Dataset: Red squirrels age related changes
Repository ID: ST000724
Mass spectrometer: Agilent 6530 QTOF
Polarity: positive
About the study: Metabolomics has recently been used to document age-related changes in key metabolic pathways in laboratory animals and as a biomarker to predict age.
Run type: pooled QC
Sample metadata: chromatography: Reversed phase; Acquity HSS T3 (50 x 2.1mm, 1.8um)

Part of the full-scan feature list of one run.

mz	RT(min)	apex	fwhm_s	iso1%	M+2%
418.388	22.05	2.6e3	2	-	-
454.334	22.06	4.1e3	4	-	-
380.335	22.06	3.2e3	6	-	-
363.304	22.06	3.0e3	6	-	-
531.340	22.06	2.8e3	7	-	-
526.297	22.07	1.2e4	3	38	-
524.277	22.07	1.2e4	3	-	-
186.981	22.07	7.5e3	15	-	-
270.624	22.07	6.1e3	3	28	-
143.032	22.07	4.8e3	7	-	-
548.290	22.07	4.0e3	3	-	-
121.051	22.08	1.2e4	16	-	-
99.969	22.08	7.6e3	15	-	-
140.994	22.08	6.6e3	15	-	-
101.965	22.08	3.1e3	15	-	-
309.223	22.08	2.4e3	4	-	-
182.982	22.08	2.3e3	11	-	-
145.955	22.08	9.0e3	15	-	-
508.340	22.08	4.5e3	4	-	-
116.986	22.08	4.3e3	5	-	-
307.233	22.08	4.2e3	6	-	-
126.983	22.08	3.7e3	5	-	-
142.988	22.08	3.2e3	14	-	-
140.961	22.08	2.7e3	5	-	-
253.181	22.09	1.3e4	2	-	-
424.364	22.09	1.2e4	4	27	-
275.163	22.09	9.9e3	2	-	-
297.243	22.09	8.4e3	3	-	-
311.258	22.09	6.7e3	3	-	-
398.363	22.09	6.3e3	3	39	-
407.336	22.09	5.8e3	5	22	-
331.230	22.09	4.3e3	4	-	-
353.204	22.09	4.3e3	4	-	-
245.160	22.09	3.2e3	3	-	-
459.311	22.09	2.4e3	5	-	-
299.258	22.10	1.0e4	3	25	-
451.363	22.10	8.1e3	4	29	-
283.174	22.11	2.4e3	3	-	-
422.306	22.11	2.3e3	2	-	-
801.987	22.12	1.1e4	2	89	-
289.634	22.12	8.6e3	3	32	-
287.634	22.12	7.5e3	3	-	-
546.797	22.12	6.2e3	4	-	-
550.303	22.12	5.5e3	4	67	-
604.295	22.12	4.9e3	3	-	-
287.133	22.12	4.5e3	4	-	-
271.660	22.12	2.7e3	2	-	-
605.288	22.12	2.4e3	4	-	-
807.966	22.13	9.9e3	3	92	-
806.964	22.13	5.7e3	3	69	-
559.297	22.13	3.9e3	4	-	-
806.465	22.13	3.5e3	3	-	-
540.813	22.13	3.1e3	8	80	-
813.988	22.13	2.8e3	4	85	-
818.963	22.13	2.6e3	4	-	-
810.977	22.13	1.1e4	4	78	-
819.965	22.13	4.3e3	4	78	-
561.795	22.13	2.5e3	7	-	-
822.977	22.15	3.5e3	4	84	-
547.338	22.16	7.4e3	3	-	-
560.300	22.16	5.8e3	5	60	-
429.780	22.16	2.4e3	9	-	-
561.397	22.17	1.4e4	6	34	15
955.579	22.17	7.3e3	3	49	19
590.323	22.17	6.9e3	7	33	-
556.441	22.17	4.9e3	6	40	-
563.312	22.17	3.7e3	5	77	-
802.478	22.17	3.3e3	5	60	-
291.647	22.18	1.1e4	6	30	-
605.423	22.18	6.6e3	5	34	-
979.582	22.18	5.9e3	3	56	24
530.794	22.18	4.6e3	3	-	-
456.405	22.18	3.9e3	7	-	-
300.634	22.18	3.0e3	7	-	-
606.423	22.18	2.4e3	6	-	-
995.612	22.18	9.5e3	3	52	-
786.976	22.18	6.2e3	4	91	-
399.222	22.18	4.3e3	3	-	-
270.626	22.18	2.8e3	4	-	-
600.467	22.18	2.6e3	4	42	-
283.263	22.19	1.1e4	8	22	-
774.978	22.19	5.7e3	3	80	-
506.294	22.19	5.5e3	4	-	-
777.975	22.19	5.4e3	3	-	-
765.965	22.19	4.4e3	3	82	-
537.302	22.19	4.3e3	3	-	-
258.624	22.19	4.1e3	6	-	-
269.248	22.19	4.0e3	4	-	-
649.449	22.19	3.5e3	4	43	-
783.970	22.19	2.7e3	3	-	-
270.623	22.19	2.6e3	5	-	-
184.073	22.19	2.6e3	5	-	-
795.966	22.19	2.6e3	4	78	-
537.794	22.19	2.5e3	3	-	-
762.978	22.19	2.5e3	2	92	-
790.979	22.19	2.3e3	6	60	-
515.310	22.20	1.1e4	3	58	-
536.300	22.20	7.0e3	4	50	-
143.032	22.20	6.7e3	7	-	-
276.633	22.20	5.9e3	3	-	-
258.622	22.20	3.8e3	5	-	-
324.258	22.20	3.6e3	8	-	-
240.100	22.20	3.5e3	5	-	-
275.635	22.20	3.2e3	3	-	-
580.297	22.20	3.0e3	4	-	-
538.296	22.20	2.7e3	3	-	-
419.279	22.20	2.6e3	6	37	-
534.797	22.20	2.5e3	4	-	-
454.294	22.21	1.4e4	3	31	-
476.282	22.21	3.9e3	3	-	-
470.419	22.21	2.3e3	4	-	-
530.319	22.22	1.3e4	2	39	-
463.304	22.22	1.1e4	4	28	-
393.232	22.22	7.3e3	2	-	-
507.329	22.23	1.3e4	5	-	-
410.257	22.23	5.5e3	3	-	-
373.235	22.23	4.5e3	4	-	-
959.966	22.23	3.0e3	10	-	-
249.151	22.23	3.9e3	3	-	-
353.176	22.23	3.7e3	3	-	-
297.241	22.24	3.3e3	6	-	-
142.989	22.24	3.2e3	6	-	-
551.354	22.25	1.3e4	3	-	-
141.960	22.25	8.9e3	5	-	-
292.655	22.25	7.9e3	4	37	-
140.995	22.25	7.8e3	6	-	-
437.304	22.25	5.5e3	3	-	-
333.246	22.25	4.0e3	5	-	-
301.642	22.25	2.5e3	3	-	-
882.582	22.25	2.5e3	3	55	-
182.982	22.25	2.4e3	5	-	-
595.382	22.26	1.2e4	4	36	-
145.954	22.26	1.0e4	6	11	17
347.259	22.26	1.0e4	3	28	-
99.969	22.26	8.9e3	6	-	-
331.227	22.26	8.1e3	3	-	-
309.239	22.26	6.7e3	5	23	-
590.424	22.26	5.3e3	3	-	-
504.312	22.26	5.2e3	4	39	-
305.246	22.26	4.8e3	4	-	-
357.239	22.26	4.0e3	3	-	-
116.986	22.26	3.8e3	5	-	-
101.965	22.26	3.4e3	6	-	-
485.326	22.26	3.3e3	4	-	-
126.985	22.26	3.2e3	5	-	-
167.013	22.26	3.1e3	5	-	-
329.246	22.26	2.8e3	3	-	-
140.962	22.26	2.7e3	4	-	-
529.357	22.26	2.6e3	3	-	-
168.982	22.26	2.6e3	6	-	-
475.310	22.26	2.6e3	4	-	-
281.247	22.27	1.3e4	2	-	-
299.258	22.27	1.0e4	3	21	-
639.407	22.27	1.0e4	4	38	11
329.177	22.27	5.2e3	2	-	-
634.452	22.27	4.0e3	3	49	-
678.475	22.27	3.1e3	4	50	-
683.434	22.28	8.8e3	4	40	16
592.334	22.28	5.5e3	3	-	-
449.778	22.28	3.6e3	3	-	-
576.278	22.28	3.4e3	6	-	-
416.773	22.28	3.3e3	2	-	-
570.356	22.28	1.5e4	2	37	-
765.984	22.28	1.3e4	5	99	-
297.148	22.28	1.1e4	7	-	-
277.632	22.28	6.7e3	7	28	-
298.145	22.28	6.2e3	3	-	-
727.460	22.28	5.6e3	4	47	14
275.632	22.28	4.9e3	4	-	-
599.439	22.28	3.5e3	6	-	-
526.799	22.28	2.8e3	3	-	-
773.465	22.29	7.5e3	4	57	-
771.476	22.29	6.9e3	3	-	-
770.962	22.29	6.5e3	4	-	-
523.800	22.29	4.1e3	6	-	-
770.462	22.29	3.6e3	4	-	-
815.514	22.29	2.5e3	6	-	-
989.628	22.33	2.3e3	4	89	-
775.983	22.33	7.1e3	3	99	-
971.606	22.33	6.3e3	3	-	-
494.291	22.33	3.9e3	3	-	-
537.804	22.33	3.1e3	4	101	-
784.970	22.33	3.1e3	3	88	-
611.309	22.33	3.0e3	3	-	-
975.638	22.34	8.6e3	3	49	22
476.277	22.34	6.8e3	4	-	-
528.820	22.34	5.8e3	3	52	-
796.973	22.34	4.7e3	3	76	-
537.308	22.34	4.7e3	3	44	-
997.630	22.34	4.3e3	3	54	-
655.333	22.34	3.8e3	4	-	-
778.988	22.34	3.7e3	3	57	-
468.346	22.34	3.7e3	3	-	-
766.981	22.34	3.5e3	3	36	-
297.648	22.34	3.4e3	9	-	-
277.135	22.34	3.3e3	5	-	-
699.359	22.34	2.6e3	3	53	-
507.814	22.34	2.4e3	4	-	-
598.266	22.34	2.4e3	5	-	-
787.983	22.35	8.3e3	3	91	-
275.636	22.35	4.1e3	5	-	-
790.991	22.35	3.7e3	3	91	-
800.989	22.35	3.1e3	3	93	-
549.327	22.36	8.3e3	3	-	-
502.299	22.36	6.6e3	2	-	-
549.810	22.36	4.8e3	3	-	-
813.486	22.36	3.8e3	8	-	-
301.642	22.37	8.8e3	3	27	-
526.298	22.37	7.5e3	4	-	-
565.331	22.37	7.1e3	4	67	-
302.641	22.37	4.5e3	3	-	-
462.299	22.37	4.1e3	3	-	-
574.317	22.37	2.9e3	4	54	-
300.642	22.37	2.9e3	3	39	-
630.310	22.37	2.4e3	3	-	-
534.354	22.38	1.1e4	3	-	-
341.267	22.38	7.8e3	4	22	-
484.437	22.38	7.0e3	3	-	-
586.310	22.38	3.3e3	4	60	-
336.319	22.38	3.0e3	3	-	-
329.177	22.38	2.7e3	4	-	-
126.985	22.38	2.5e3	4	-	-
305.241	22.38	2.5e3	4	-	-
304.656	22.38	1.3e4	3	40	-
99.969	22.38	9.0e3	5	-	-
141.960	22.38	7.1e3	5	-	-
552.325	22.38	5.4e3	2	-	-
556.339	22.38	4.6e3	3	-	-
299.260	22.38	3.8e3	4	-	-
142.990	22.38	3.2e3	5	-	-
305.245	22.38	3.0e3	4	-	-
357.240	22.38	2.8e3	3	-	-
269.245	22.38	2.8e3	3	-	-
271.632	22.38	2.5e3	3	-	-
399.303	22.38	2.3e3	4	-	-
385.293	22.39	1.3e4	3	-	-
280.263	22.39	6.7e3	3	-	-
521.344	22.39	6.5e3	3	-	-
309.241	22.39	4.7e3	3	-	-
335.256	22.39	4.6e3	3	-	-
116.986	22.39	3.4e3	4	-	-
302.244	22.39	3.0e3	2	-	-
566.326	22.39	3.0e3	5	-	-
389.301	22.39	2.8e3	2	-	-
167.014	22.39	2.3e3	4	-	-
471.346	22.40	7.7e3	3	43	101
553.827	22.40	3.7e3	5	-	-
562.319	22.40	3.3e3	6	-	-
424.357	22.40	3.0e3	3	-	-
789.496	22.41	3.4e3	2	-	-
607.307	22.41	3.2e3	9	-	-
344.195	22.41	2.5e3	2	-	-
240.099	22.41	2.4e3	9	-	-
805.006	22.42	1.3e4	4	87	-
549.316	22.42	9.0e3	3	-	-
288.641	22.42	7.6e3	7	28	-
548.814	22.42	5.7e3	5	-	-
625.454	22.42	3.8e3	4	48	-
810.987	22.43	1.3e4	4	98	-
812.982	22.43	4.3e3	4	61	-
526.359	22.43	2.8e3	3	-	-
354.409	22.43	1.1e4	4	32	-
517.371	22.43	6.3e3	5	-	-
809.481	22.43	3.2e3	5	159	-
561.390	22.44	5.2e3	6	-	-
552.816	22.44	3.6e3	5	-	-
556.441	22.44	2.6e3	4	-	-
290.640	22.45	1.0e4	6	-	-
520.804	22.45	8.8e3	3	-	-
780.976	22.45	7.3e3	3	87	-
959.607	22.45	6.0e3	3	56	25
530.300	22.45	4.1e3	2	-	-
529.793	22.45	3.7e3	3	-	-
649.449	22.45	3.4e3	4	-	-
606.414	22.45	2.4e3	3	-	-
521.326	22.46	5.2e3	3	-	-
605.424	22.46	3.9e3	4	-	-
288.141	22.46	3.7e3	6	-	-
796.004	22.46	2.9e3	5	97	-
693.475	22.46	2.9e3	3	-	-
989.652	22.46	2.6e3	3	69	-
282.650	22.46	2.6e3	5	-	-
562.307	22.46	2.3e3	3	-	-
259.631	22.47	9.3e3	2	25	-
606.309	22.47	5.7e3	7	-	-
536.363	22.47	5.4e3	2	-	-
560.312	22.47	4.5e3	7	-	-
970.667	22.47	4.0e3	3	-	-
578.282	22.47	2.4e3	5	-	-
455.351	22.48	5.5e3	3	38	-
514.350	22.48	5.3e3	3	33	-
293.662	22.48	2.4e3	3	-	-
267.645	22.48	3.6e3	4	-	-
558.350	22.48	3.5e3	3	-	-
449.323	22.48	3.3e3	5	43	-
443.330	22.48	2.6e3	5	-	-
612.323	22.49	5.1e3	3	-	-
321.240	22.49	4.7e3	2	-	-
566.327	22.49	3.7e3	8	-	-
394.759	22.49	2.6e3	2	-	-
674.425	22.49	2.5e3	4	59	-
335.254	22.49	2.4e3	5	-	-
604.294	22.49	2.3e3	3	-	-
167.010	22.49	2.3e3	5	-	-
308.191	22.50	1.2e4	3	-	-
438.301	22.50	8.9e3	3	-	-
267.164	22.50	8.1e3	3	-	-
326.163	22.50	7.9e3	3	-	-
305.662	22.50	4.6e3	3	-	-
543.323	22.50	3.6e3	14	-	-
463.337	22.50	3.6e3	6	-	-
329.243	22.50	3.4e3	3	-	-
365.191	22.50	3.2e3	3	-	-
154.598	22.50	3.1e3	3	-	-
328.159	22.50	3.1e3	3	-	-
313.169	22.50	3.0e3	2	-	-
575.391	22.50	2.5e3	8	-	-
535.827	22.51	6.4e3	6	-	-
104.107	22.51	5.2e3	9	-	-
388.758	22.51	5.0e3	3	53	-
460.282	22.51	2.9e3	2	-	-
585.375	22.51	2.6e3	5	-	-
776.509	22.51	2.3e3	4	51	-
538.316	22.52	1.1e4	3	52	-
600.326	22.52	6.2e3	4	-	-
284.640	22.52	5.4e3	3	-	-
540.318	22.52	4.7e3	2	59	-
401.268	22.52	4.6e3	4	34	-
792.999	22.52	3.9e3	3	81	-
282.642	22.52	3.7e3	4	-	-
794.491	22.52	3.4e3	4	54	-
789.997	22.52	3.3e3	2	88	-
372.311	22.53	1.3e4	3	28	-
451.793	22.53	1.2e4	3	54	-
365.266	22.53	1.1e4	4	27	-
283.641	22.53	1.0e4	3	37	-
197.119	22.53	1.0e4	3	32	-
263.237	22.53	9.2e3	3	23	-
304.155	22.53	8.3e3	4	42	-
539.315	22.53	6.8e3	3	52	-
784.003	22.53	5.3e3	3	102	-
460.780	22.53	5.0e3	2	-	-
787.506	22.53	3.8e3	3	51	-
411.207	22.53	3.5e3	3	-	-
305.156	22.53	3.5e3	5	-	-
245.225	22.53	2.6e3	2	-	-
605.282	22.53	3.8e3	4	-	-
592.308	22.53	2.4e3	3	-	-
508.321	22.53	2.4e3	3	-	-
391.330	22.54	1.4e4	3	28	-
256.263	22.54	8.4e3	3	-	-
369.348	22.54	6.4e3	4	-	-
471.309	22.54	2.8e3	3	-	-
470.802	22.54	2.7e3	2	-	-
393.299	22.55	4.2e3	7	33	-
557.825	22.55	2.7e3	3	-	-
567.342	22.56	9.1e3	3	59	-
302.649	22.56	8.5e3	3	43	-
432.776	22.56	7.7e3	4	25	-
413.768	22.56	5.1e3	3	60	-
303.648	22.56	4.8e3	3	-	-
301.649	22.56	3.9e3	3	-	-
586.328	22.56	3.2e3	4	-	-
487.355	22.56	3.2e3	8	-	-
554.349	22.56	3.0e3	3	-	-
699.442	22.56	2.8e3	3	-	-
643.292	22.56	2.7e3	2	-	-
882.515	22.56	2.6e3	4	59	47
303.225	22.56	2.4e3	4	-	-
415.283	22.57	8.6e3	4	33	-
440.313	22.57	8.0e3	2	40	-
507.330	22.57	7.3e3	2	-	-
333.240	22.57	7.1e3	7	29	-
473.326	22.57	5.5e3	4	-	-
491.333	22.57	5.3e3	4	-	-
349.271	22.57	5.3e3	3	-	-
399.770	22.57	4.1e3	3	-	-
628.313	22.57	3.8e3	4	-	-
638.347	22.57	3.7e3	2	-	-
463.333	22.57	3.6e3	6	-	-
461.324	22.57	3.5e3	3	-	-
864.539	22.57	3.4e3	2	-	-
870.552	22.57	3.1e3	3	-	-
439.296	22.57	3.0e3	3	-	-
575.403	22.57	2.4e3	5	-	-
419.767	22.57	2.3e3	3	-	-
558.353	22.58	1.4e4	6	36	-
475.337	22.58	1.1e4	3	34	-
333.152	22.58	1.1e4	3	24	-
159.093	22.58	9.5e3	4	22	-
305.245	22.58	7.8e3	4	20	-
433.284	22.58	5.8e3	4	-	-
332.149	22.58	5.5e3	3	-	-
283.261	22.58	4.4e3	8	-	-
253.216	22.58	4.2e3	3	-	-
364.170	22.58	3.1e3	3	-	-
183.137	22.58	3.0e3	3	-	-
688.421	22.58	2.9e3	3	66	-
617.386	22.58	2.5e3	2	-	-
329.253	22.58	2.3e3	3	-	-
